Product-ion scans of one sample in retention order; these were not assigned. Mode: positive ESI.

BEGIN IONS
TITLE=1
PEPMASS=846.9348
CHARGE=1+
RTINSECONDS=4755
184.1407 68
357.3625 178
547.4859 75
573.7063 78
575.8171 99
590.9280 276
609.9901 61
610.9747 222
661.9084 488
693.0271 73
762.5114 91
783.9330 73
786.9460 185
803.0563 61
829.1917 999
830.1674 564
END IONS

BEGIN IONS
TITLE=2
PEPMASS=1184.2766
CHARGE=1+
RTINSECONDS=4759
291.6964 47
419.7372 64
442.2482 54
443.8386 48
449.0279 64
479.5817 57
592.0758 72
624.7781 95
706.2950 60
737.8394 46
756.0472 62
764.9641 88
786.1781 71
841.9554 57
907.3914 94
971.2292 129
999.5015 71
1024.5223 84
1074.2968 57
1083.2666 82
1087.5267 49
1089.2786 46
1100.7694 44
1105.6372 49
1150.3519 50
1167.0524 387
1167.7479 732
1168.6320 999
END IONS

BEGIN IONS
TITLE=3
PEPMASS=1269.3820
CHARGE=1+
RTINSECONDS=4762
482.5904 110
569.6819 221
607.0858 359
665.9677 115
666.9120 100
681.8163 111
682.7867 203
694.9601 165
708.8011 725
836.0054 114
949.0850 128
1028.8038 149
1101.5748 88
1150.3285 192
1173.6487 91
1183.5564 92
1184.5791 321
1206.9956 88
1209.6246 196
1210.3678 93
1211.8239 87
1212.6184 130
1214.4832 110
1232.0197 97
1239.6993 95
1251.5748 999
1252.4089 283
1260.9547 105
END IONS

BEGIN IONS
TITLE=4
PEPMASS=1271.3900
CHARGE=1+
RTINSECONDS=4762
176.2130 544
182.1365 581
186.8432 757
189.9520 693
238.9588 562
284.1107 535
478.5434 569
516.5236 547
642.5821 539
769.7506 641
899.3455 610
1213.1962 999
1259.3339 868
END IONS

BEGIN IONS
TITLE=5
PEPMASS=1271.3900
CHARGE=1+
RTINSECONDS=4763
446.6985 70
447.6518 89
606.9750 68
609.0751 87
662.9897 106
677.5226 151
694.9315 124
709.8685 79
736.7268 76
782.2805 70
823.2043 72
902.3231 86
933.3059 154
962.7510 99
981.9579 90
1083.6113 69
1169.4922 132
1174.8768 75
1184.2218 71
1186.9182 75
1211.8156 90
1212.6001 74
1213.6267 387
1216.6562 120
1225.6162 106
1235.6003 234
1253.7173 999
1254.4504 92
END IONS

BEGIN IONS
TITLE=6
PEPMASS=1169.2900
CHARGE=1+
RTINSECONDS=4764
445.6904 97
481.6896 119
540.7205 113
547.1818 110
565.9231 142
574.9515 136
623.7913 125
662.9474 123
707.0853 142
761.8400 95
791.4583 95
792.2104 163
833.2102 96
844.1965 142
845.2017 112
856.9357 120
871.3932 116
899.4781 138
1097.1313 114
1110.7244 159
1112.5016 94
1133.6478 105
1134.5533 310
1139.7412 184
1151.3857 910
1152.0062 999
1152.6708 497
1153.5399 128
END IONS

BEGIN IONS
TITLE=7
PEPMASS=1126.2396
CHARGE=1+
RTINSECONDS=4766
319.9572 69
547.6791 83
566.6718 66
734.7561 130
772.3778 93
783.5406 87
832.0625 66
855.3220 96
861.2015 72
872.1215 58
957.4797 107
967.8473 72
985.5729 67
995.2692 62
1013.4012 110
1067.2373 205
1069.6218 96
1070.6823 77
1081.7396 86
1082.5720 94
1084.4092 74
1087.9170 77
1090.0046 89
1091.1304 132
1092.4996 84
1097.6035 157
1109.5592 999
1110.3961 339
END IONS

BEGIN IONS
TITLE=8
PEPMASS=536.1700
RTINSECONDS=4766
149.0449 542
167.0555 195
221.0840 97
223.0637 95
225.0427 53
239.0952 70
261.9064 48
279.9159 22
281.0511 538
299.0618 999
302.9082 100
304.9047 35
320.9193 177
322.9150 95
326.9692 25
341.0179 71
344.9764 269
358.8437 181
359.0287 171
392.8506 68
415.0367 352
417.8572 608
433.8517 34
434.8606 64
451.8627 86
476.7575 48
476.8703 451
END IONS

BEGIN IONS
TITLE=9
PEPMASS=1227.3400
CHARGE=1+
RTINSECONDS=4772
540.1111 48
583.6864 30
595.9896 101
599.5814 37
638.8389 93
639.7725 72
640.8895 46
696.7123 61
787.1117 49
802.1429 48
831.0366 44
981.4990 42
997.3260 50
1001.6256 32
1024.5765 32
1094.0009 44
1111.3232 37
1118.5183 35
1123.2275 60
1125.4449 65
1142.5634 55
1171.0779 31
1172.3713 76
1183.8492 56
1185.0682 73
1192.7233 37
1209.3344 142
1210.7340 999
END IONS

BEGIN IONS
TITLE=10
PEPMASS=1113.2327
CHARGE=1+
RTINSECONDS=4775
356.7566 71
360.8984 157
422.8603 100
445.7656 118
479.2995 137
508.6765 125
589.5969 86
594.9564 77
632.9928 134
690.7096 90
693.6497 275
719.1436 74
802.8898 124
814.1198 87
823.0206 105
832.4521 121
859.8506 183
869.2880 90
920.3938 150
932.2067 85
957.9536 114
960.0183 106
1010.2410 72
1028.5123 200
1032.5394 75
1067.1620 107
1075.6165 254
1095.5535 999
END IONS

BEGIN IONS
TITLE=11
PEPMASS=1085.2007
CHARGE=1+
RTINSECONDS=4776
106.9064 39
113.9318 37
184.0730 999
264.7313 39
288.1525 40
328.7044 44
361.8533 43
376.9789 44
415.0221 42
448.4751 38
558.1382 36
615.8453 42
644.1849 61
708.4791 45
769.4561 39
793.9545 40
868.8203 45
1011.1479 42
1085.1946 567
END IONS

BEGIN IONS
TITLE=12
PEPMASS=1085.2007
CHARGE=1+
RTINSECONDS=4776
422.8483 51
661.9702 61
673.0282 49
756.2179 44
772.7826 97
788.5935 49
792.4479 60
803.0449 56
833.7865 57
838.1946 59
923.0397 60
942.0480 70
958.4058 48
961.3257 66
999.7778 73
1000.4415 56
1009.5447 54
1023.4413 65
1025.3796 112
1026.1736 75
1039.4646 75
1042.3363 65
1043.4260 105
1050.5371 57
1055.4409 96
1066.6931 175
1067.4655 899
1068.4548 999
END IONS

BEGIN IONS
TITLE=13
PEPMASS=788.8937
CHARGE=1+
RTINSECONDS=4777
184.0735 185
185.0770 8
788.8953 999
END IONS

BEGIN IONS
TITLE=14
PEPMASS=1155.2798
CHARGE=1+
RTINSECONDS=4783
623.9618 123
629.2422 86
728.6920 62
733.8589 96
775.0321 81
808.1646 116
812.1653 85
830.0155 65
847.9705 176
856.0338 76
864.9069 74
899.8186 143
940.4452 132
982.2950 85
1024.2076 114
1040.2385 78
1054.3914 74
1078.3318 117
1081.4525 72
1083.1311 72
1096.3710 166
1097.4244 229
1098.6467 102
1110.0114 189
1113.9576 105
1126.4110 146
1137.7740 93
1138.5540 999
END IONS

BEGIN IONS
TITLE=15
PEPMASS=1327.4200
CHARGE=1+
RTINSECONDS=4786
616.5166 240
696.8423 204
724.9902 442
726.7620 286
750.9899 734
812.9371 184
949.3811 198
1071.6211 269
1141.9868 185
1185.7316 179
1210.9056 248
1215.6836 227
1242.5780 600
1252.7355 190
1256.8171 180
1267.4398 175
1268.3151 289
1269.8018 929
1271.7512 265
1275.2213 445
1288.1392 295
1289.8121 350
1291.7391 695
1295.7671 448
1308.8112 518
1309.7091 669
1310.6326 999
1318.3059 371
END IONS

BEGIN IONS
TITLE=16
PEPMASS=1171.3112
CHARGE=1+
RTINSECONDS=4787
606.8231 250
624.1584 129
634.9103 175
639.2214 147
663.8663 146
733.9801 260
789.5439 511
802.8740 352
837.2753 171
844.9419 163
877.2562 145
919.9713 687
957.6553 169
985.4938 235
995.2909 178
998.1732 177
1016.7369 275
1039.9470 252
1070.4762 242
1077.4087 233
1086.8196 188
1111.7318 320
1115.4221 201
1123.5690 187
1129.3434 169
1142.0663 226
1153.5464 999
1154.5048 381
END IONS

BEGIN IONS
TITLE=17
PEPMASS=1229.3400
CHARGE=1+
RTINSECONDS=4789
402.7027 160
531.9681 79
563.6631 90
603.2773 118
616.4930 108
667.7465 123
832.9091 79
851.6141 145
864.2073 76
867.1149 91
870.3844 120
872.9927 86
877.5479 136
904.1691 82
970.2760 127
1069.3748 105
1128.4102 107
1157.8303 114
1168.9668 171
1171.3037 197
1173.8180 77
1185.8955 95
1193.1665 79
1199.5306 204
1202.9624 77
1211.3549 150
1212.5635 999
1213.3199 90
END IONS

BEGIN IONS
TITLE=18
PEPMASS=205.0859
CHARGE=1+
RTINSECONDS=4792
58.9332 50
107.1352 40
115.9231 29
135.1763 63
146.1353 72
147.0811 45
149.1497 999
160.1665 65
163.1793 773
164.1441 225
195.0525 21
END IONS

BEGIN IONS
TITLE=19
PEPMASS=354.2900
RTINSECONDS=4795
175.2250 999
267.2189 23
294.3650 57
317.9414 21
END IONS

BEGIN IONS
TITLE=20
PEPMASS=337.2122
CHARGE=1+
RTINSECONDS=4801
128.0191 25
134.1227 22
135.1579 23
175.0472 33
179.1995 147
182.2132 25
205.2618 28
220.2412 65
221.2620 30
227.2806 23
249.1735 38
251.2650 24
252.2731 65
259.3090 20
267.3263 40
277.1482 280
279.2835 171
292.3289 22
296.2122 47
309.2997 73
310.8921 22
319.3436 999
END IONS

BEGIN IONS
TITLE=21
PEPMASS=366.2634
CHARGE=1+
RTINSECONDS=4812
100.1390 108
115.0348 73
154.1777 491
200.1540 64
207.2489 97
220.9027 143
239.2820 87
277.2596 99
280.2793 67
284.3245 63
294.1328 266
296.3707 266
305.3714 173
306.2794 999
307.2456 250
309.3291 544
321.3236 205
330.4096 360
357.8973 127
END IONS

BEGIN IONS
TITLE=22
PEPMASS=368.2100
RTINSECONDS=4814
132.1440 999
283.2696 31
308.1754 95
309.2482 38
310.3174 97
349.3497 29
350.4222 240
351.3936 114
END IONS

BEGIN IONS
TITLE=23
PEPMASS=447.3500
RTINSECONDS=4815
141.1047 724
149.1138 46
167.0490 31
195.2302 26
264.7371 27
278.1949 22
289.1848 999
307.3068 317
319.2391 25
335.4093 26
343.1963 20
361.3932 33
362.2618 46
371.4335 34
387.4198 84
388.4471 27
389.4471 101
391.3792 22
411.4424 60
429.4415 622
430.4650 120
431.2688 361
END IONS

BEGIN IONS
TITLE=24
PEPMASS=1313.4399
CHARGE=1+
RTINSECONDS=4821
518.2203 94
709.9608 211
724.4563 208
725.8215 213
752.0535 453
752.9846 160
794.2241 112
845.3827 132
949.3452 191
981.0054 128
1023.0526 106
1152.7281 101
1176.2225 112
1225.2623 97
1226.5262 137
1228.5785 183
1236.7279 110
1243.9526 183
1253.6639 202
1255.0907 125
1255.7260 132
1256.5825 126
1258.5862 195
1268.2727 130
1283.5745 95
1285.8370 96
1295.0249 176
1295.8479 999
END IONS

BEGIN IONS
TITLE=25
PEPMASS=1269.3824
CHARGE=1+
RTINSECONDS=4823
595.8708 78
606.8682 183
666.8710 212
675.7941 88
681.0419 87
708.9032 310
724.8196 77
735.8768 94
808.1750 84
945.4980 74
952.3977 77
968.2994 92
968.9233 105
1058.9978 86
1067.2684 89
1124.6877 96
1147.4042 191
1184.8464 117
1203.3357 111
1211.6461 123
1233.6543 248
1236.6626 134
1241.8386 78
1249.1564 145
1251.0204 133
1252.0070 936
1252.8009 999
1260.6769 108
END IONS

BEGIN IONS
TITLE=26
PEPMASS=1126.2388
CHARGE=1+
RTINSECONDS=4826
412.8439 35
449.2676 43
581.2191 41
766.9692 43
785.0219 57
794.9414 45
800.7048 50
828.1307 38
830.0305 53
831.3120 39
853.2090 39
866.1167 55
927.4418 50
985.8298 37
1011.1630 47
1014.6486 60
1019.4515 52
1025.6169 34
1029.1663 40
1041.1837 34
1068.1663 56
1081.5625 56
1084.6589 75
1092.4491 57
1097.2848 147
1109.6063 999
1110.3503 87
1124.2212 51
END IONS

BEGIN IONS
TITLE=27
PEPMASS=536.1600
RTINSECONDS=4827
149.0449 495
167.0554 202
221.0840 113
223.0633 107
225.0428 55
239.0953 65
261.9061 52
279.9156 31
281.0511 523
299.0617 999
302.9091 93
304.9034 38
320.9193 198
322.9145 93
326.9660 26
341.0181 69
344.9764 268
355.0678 30
358.8438 166
359.0286 176
392.8495 66
415.0364 305
417.8571 604
433.8517 41
434.8596 48
451.8620 81
476.7526 30
476.8701 342
END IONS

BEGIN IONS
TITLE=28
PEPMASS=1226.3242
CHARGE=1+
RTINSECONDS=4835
551.9453 70
606.9493 80
625.1273 74
666.8698 145
669.6918 109
677.1587 94
797.1333 105
799.3213 198
804.3400 119
817.8162 77
891.3158 66
896.7589 94
920.4545 78
928.6293 94
943.4087 72
954.2477 64
1083.1483 129
1139.8145 120
1142.7812 61
1162.9167 100
1167.3513 210
1169.6143 100
1183.6047 99
1192.4858 102
1195.4209 71
1209.7229 513
1210.7729 999
1211.4241 68
END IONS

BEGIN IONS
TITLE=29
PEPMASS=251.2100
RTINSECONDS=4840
108.0274 31
110.0229 21
117.0148 74
121.1139 25
136.1080 25
138.1715 128
155.1850 125
180.2151 241
181.2053 27
209.2365 146
223.2132 104
233.2782 999
END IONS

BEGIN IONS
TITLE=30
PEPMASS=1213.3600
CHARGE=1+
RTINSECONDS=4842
567.5251 106
604.7600 121
648.6971 110
652.9749 144
680.7655 221
826.6432 124
836.0981 231
837.6355 109
840.2738 133
850.1936 233
864.3745 140
869.1052 127
889.4456 105
945.0017 238
957.6912 125
1072.1145 256
1077.3568 246
1082.7401 274
1105.5546 176
1124.8328 106
1131.5659 112
1154.1554 189
1175.6543 114
1183.8838 132
1195.4019 999
1196.3151 190
1197.2269 134
1204.7137 180
END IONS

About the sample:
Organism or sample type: Homo sapiens
Mass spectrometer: LTQ Orbitrap Velos
Study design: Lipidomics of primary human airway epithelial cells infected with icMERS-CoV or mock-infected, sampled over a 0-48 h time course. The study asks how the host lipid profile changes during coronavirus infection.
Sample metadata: time: 48 h; method: lipidomics LC-MS/MS positive mode, HSS T3 column, LTQ Orbitrap Velos; material: primary human airway epithelial cells; treatment: icMERS-CoV infection
Study: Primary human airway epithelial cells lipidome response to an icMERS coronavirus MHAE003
